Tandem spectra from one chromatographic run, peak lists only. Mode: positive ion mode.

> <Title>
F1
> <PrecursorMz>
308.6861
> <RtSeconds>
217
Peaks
85.030  216
99.080  184
107.049  195
116.017  373
131.051  149
161.131  152
162.023  562
162.112  202
169.066  157
179.050  176
187.110  205
220.165  381
290.141  149
291.192  200
300.181  376
301.188  173
307.125  189
307.162  999

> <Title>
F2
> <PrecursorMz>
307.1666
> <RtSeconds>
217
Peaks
85.032  175
93.073  154
95.083  172
99.078  189
107.048  172
116.019  210
131.049  350
157.096  147
159.078  161
162.023  224
173.132  175
179.049  186
187.109  175
220.169  189
283.186  196
286.202  322
300.176  151
307.163  999

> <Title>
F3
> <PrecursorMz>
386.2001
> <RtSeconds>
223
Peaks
99.043  270
132.010  309
161.129  237
169.097  250
189.130  486
193.052  223
207.139  342
229.161  355
248.175  270
272.093  243
274.114  999
277.089  309
279.166  237
309.190  243
335.241  237
351.194  263
367.210  322
386.202  861

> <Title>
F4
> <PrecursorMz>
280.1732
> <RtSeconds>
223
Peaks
88.055  412
93.071  387
99.047  450
104.988  437
109.066  437
109.103  512
120.091  387
127.028  412
133.103  450
142.136  462
147.074  487
175.109  412
179.147  400
187.138  425
207.107  462
220.165  937
233.028  387
280.174  999

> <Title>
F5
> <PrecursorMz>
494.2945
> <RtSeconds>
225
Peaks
95.090  100
113.057  106
226.151  129
233.037  112
257.190  112
262.112  103
268.152  122
301.123  106
321.200  116
396.325  527
397.322  164
403.758  106
414.336  999
415.340  373
477.280  125
491.261  190
492.266  167
494.293  569

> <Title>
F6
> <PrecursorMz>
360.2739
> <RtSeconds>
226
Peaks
78.045  46
85.029  60
101.059  61
104.109  97
125.098  53
162.022  166
163.077  70
163.147  53
167.143  148
179.048  113
181.046  51
181.156  45
184.072  124
258.107  47
270.153  63
283.192  201
284.197  47
360.275  999

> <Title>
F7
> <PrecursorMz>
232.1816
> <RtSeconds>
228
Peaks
95.061  146
122.028  59
138.125  77
150.137  56
152.140  61
157.090  50
188.139  56
189.149  54
197.183  13
213.117  140
214.134  56
215.183  50
217.106  45
228.915  88
232.181  999

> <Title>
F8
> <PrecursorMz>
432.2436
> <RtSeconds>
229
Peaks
99.081  103
119.087  46
122.029  50
144.013  46
155.075  52
159.118  72
161.096  46
177.130  69
215.184  52
247.206  64
251.204  118
252.209  46
257.195  83
275.197  49
293.212  127
311.221  222
416.258  51
432.244  999

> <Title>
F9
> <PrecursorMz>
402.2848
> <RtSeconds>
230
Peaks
99.076  91
145.053  93
147.042  74
153.090  109
162.025  70
163.151  82
181.161  111
183.101  65
205.093  65
217.079  68
231.107  66
292.753  65
301.108  72
349.705  68
365.194  70
385.257  99
400.260  84
402.284  999

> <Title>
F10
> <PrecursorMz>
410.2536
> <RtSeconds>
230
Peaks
91.055  68
104.110  70
114.094  74
121.066  103
121.094  64
125.091  64
129.067  72
166.137  66
183.136  66
195.117  86
211.135  70
237.110  76
275.131  72
347.244  78
371.182  66
391.247  74
408.208  82
410.255  999

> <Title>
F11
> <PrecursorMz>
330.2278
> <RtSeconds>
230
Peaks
83.053  107
83.080  110
95.090  186
97.061  107
101.097  161
104.109  280
104.999  107
122.026  430
125.067  119
145.052  110
149.059  362
184.072  999
209.117  247
253.171  149
258.113  286
295.190  615
299.088  134
330.228  649

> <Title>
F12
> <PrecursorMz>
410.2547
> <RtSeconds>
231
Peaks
85.023  91
104.106  94
105.072  83
125.098  94
136.079  94
143.092  91
159.118  88
171.113  110
181.085  99
184.078  80
195.102  115
231.139  88
333.204  86
336.186  134
345.147  83
391.256  171
408.233  110
410.255  999

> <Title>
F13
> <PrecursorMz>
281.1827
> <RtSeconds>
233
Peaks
85.029  531
95.086  521
99.081  574
100.085  638
121.099  361
122.025  574
133.108  340
155.176  340
157.053  383
163.117  340
163.146  595
163.176  372
178.080  372
221.170  999
246.114  340
271.155  340
272.184  701
281.182  733

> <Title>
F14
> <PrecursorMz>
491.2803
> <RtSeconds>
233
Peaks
99.082  144
121.104  87
135.118  82
161.101  74
162.023  80
179.047  214
217.192  199
218.193  85
259.209  129
265.144  115
267.161  75
277.217  132
295.229  259
313.236  172
314.244  144
473.262  77
489.263  172
491.279  999

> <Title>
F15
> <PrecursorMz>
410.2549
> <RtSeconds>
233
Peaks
105.078  94
107.049  109
117.072  97
119.084  109
121.064  94
161.132  94
171.117  139
173.156  115
185.134  118
187.115  103
199.128  97
213.123  209
269.132  109
350.275  97
373.222  141
391.192  189
393.252  97
410.254  999

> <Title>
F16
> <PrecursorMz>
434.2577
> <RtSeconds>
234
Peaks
99.081  73
122.027  90
133.103  48
135.114  72
161.129  48
177.130  56
184.072  63
195.139  122
217.195  57
241.197  51
253.214  58
259.207  92
277.215  153
295.224  97
313.236  245
314.238  53
432.239  77
434.254  999

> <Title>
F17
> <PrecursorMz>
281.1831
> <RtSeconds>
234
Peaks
85.029  571
91.053  285
99.081  564
101.060  208
105.002  214
122.030  201
124.025  246
127.025  240
127.113  370
135.121  221
144.102  214
163.147  208
172.119  240
181.160  253
221.172  999
222.142  253
227.149  208
269.194  208

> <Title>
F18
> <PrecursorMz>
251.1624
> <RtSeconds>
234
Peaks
85.042  80
85.099  99
107.083  95
113.056  73
134.092  73
151.115  165
155.112  57
169.125  60
175.016  86
175.116  57
187.146  108
205.082  64
206.124  169
211.088  99
233.155  127
237.149  67
238.165  102
251.161  999

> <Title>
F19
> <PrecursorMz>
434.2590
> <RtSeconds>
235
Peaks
109.071  125
122.025  184
161.133  250
163.115  287
163.145  209
179.143  162
184.074  349
197.062  154
217.193  121
227.083  184
277.191  125
277.214  195
295.223  143
309.192  195
310.167  132
313.239  195
432.249  224
434.256  999

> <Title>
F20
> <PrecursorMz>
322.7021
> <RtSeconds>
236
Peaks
83.089  227
95.086  484
97.068  313
111.084  227
117.014  239
144.015  233
144.099  331
162.023  680
173.140  233
178.131  233
201.083  251
209.157  319
234.186  294
235.188  227
265.145  257
312.169  227
321.171  343
322.699  999

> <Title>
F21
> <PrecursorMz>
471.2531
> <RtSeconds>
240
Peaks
99.078  93
161.131  114
162.020  103
179.047  145
189.033  157
194.868  95
213.095  103
254.124  209
257.185  209
261.112  186
275.200  183
293.253  111
309.148  119
357.149  865
358.147  145
359.143  183
468.207  103
471.253  999

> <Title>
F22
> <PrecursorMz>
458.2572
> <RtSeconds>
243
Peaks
105.070  65
119.084  65
145.103  54
159.077  59
163.112  57
169.103  96
187.111  66
187.145  69
201.168  84
203.147  92
205.121  114
241.194  70
283.208  53
301.215  112
319.222  102
337.241  59
338.248  52
458.258  999

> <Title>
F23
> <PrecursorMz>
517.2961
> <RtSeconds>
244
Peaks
111.045  126
135.079  122
145.105  139
147.114  193
159.121  132
171.124  155
179.046  126
179.108  174
261.224  122
269.224  122
279.232  158
285.225  139
321.241  126
339.254  132
481.272  126
499.280  168
515.300  151
517.292  999

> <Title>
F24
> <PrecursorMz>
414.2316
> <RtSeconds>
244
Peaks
123.049  119
127.062  112
127.109  112
132.010  291
167.052  232
167.088  112
209.160  146
223.184  116
243.124  136
275.198  129
277.218  136
293.214  215
300.091  222
300.127  903
301.129  149
407.729  119
412.264  308
414.231  999

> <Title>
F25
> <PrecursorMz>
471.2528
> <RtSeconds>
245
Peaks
99.082  115
119.086  110
159.117  215
161.100  212
179.047  199
179.106  130
233.091  158
235.127  128
257.189  207
261.107  419
275.202  271
293.210  276
359.163  759
454.268  110
457.253  118
468.290  112
469.240  202
471.251  999

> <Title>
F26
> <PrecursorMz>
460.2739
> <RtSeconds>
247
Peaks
91.056  114
99.082  64
121.101  47
161.134  46
163.145  52
169.103  49
171.116  94
189.125  46
205.161  77
243.211  52
261.111  50
277.257  71
279.231  79
295.265  53
321.242  73
339.254  124
458.252  66
460.272  999

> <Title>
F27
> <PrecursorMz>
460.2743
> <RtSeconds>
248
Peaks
95.088  109
99.078  107
101.059  84
121.102  99
124.120  81
131.114  94
135.117  152
147.117  225
169.103  84
171.114  103
187.142  84
205.158  90
243.210  156
261.109  163
301.175  103
339.251  199
445.153  96
460.273  999

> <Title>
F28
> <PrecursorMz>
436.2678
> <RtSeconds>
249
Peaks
91.055  59
105.071  64
106.064  56
107.084  49
117.073  53
133.094  52
147.082  49
167.109  55
184.078  56
189.129  96
197.137  96
227.129  61
235.179  53
253.166  70
257.149  77
401.216  129
434.461  50
436.270  999

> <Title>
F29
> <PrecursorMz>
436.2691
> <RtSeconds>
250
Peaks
91.051  476
109.065  507
115.109  523
121.071  507
130.051  599
146.109  507
179.046  584
182.051  476
185.133  538
196.094  476
292.150  538
298.131  507
319.670  584
321.136  492
347.226  507
383.281  492
408.735  523
434.265  999

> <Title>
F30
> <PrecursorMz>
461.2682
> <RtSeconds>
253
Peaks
95.076  125
101.059  150
109.064  160
110.101  122
125.099  139
162.020  129
191.179  150
211.150  132
247.201  198
259.090  143
297.193  139
347.233  143
372.680  129
425.250  139
426.227  160
443.258  181
444.256  209
461.267  999

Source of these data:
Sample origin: Homo sapiens
Instrument: maXis
Study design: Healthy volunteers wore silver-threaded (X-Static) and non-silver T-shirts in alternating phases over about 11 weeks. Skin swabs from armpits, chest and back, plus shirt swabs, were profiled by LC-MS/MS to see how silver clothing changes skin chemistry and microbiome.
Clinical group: healthy
Time: Week 11
Material: skin swab, armpit
Method: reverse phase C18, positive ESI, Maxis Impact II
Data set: Lululemon clothes study
Repository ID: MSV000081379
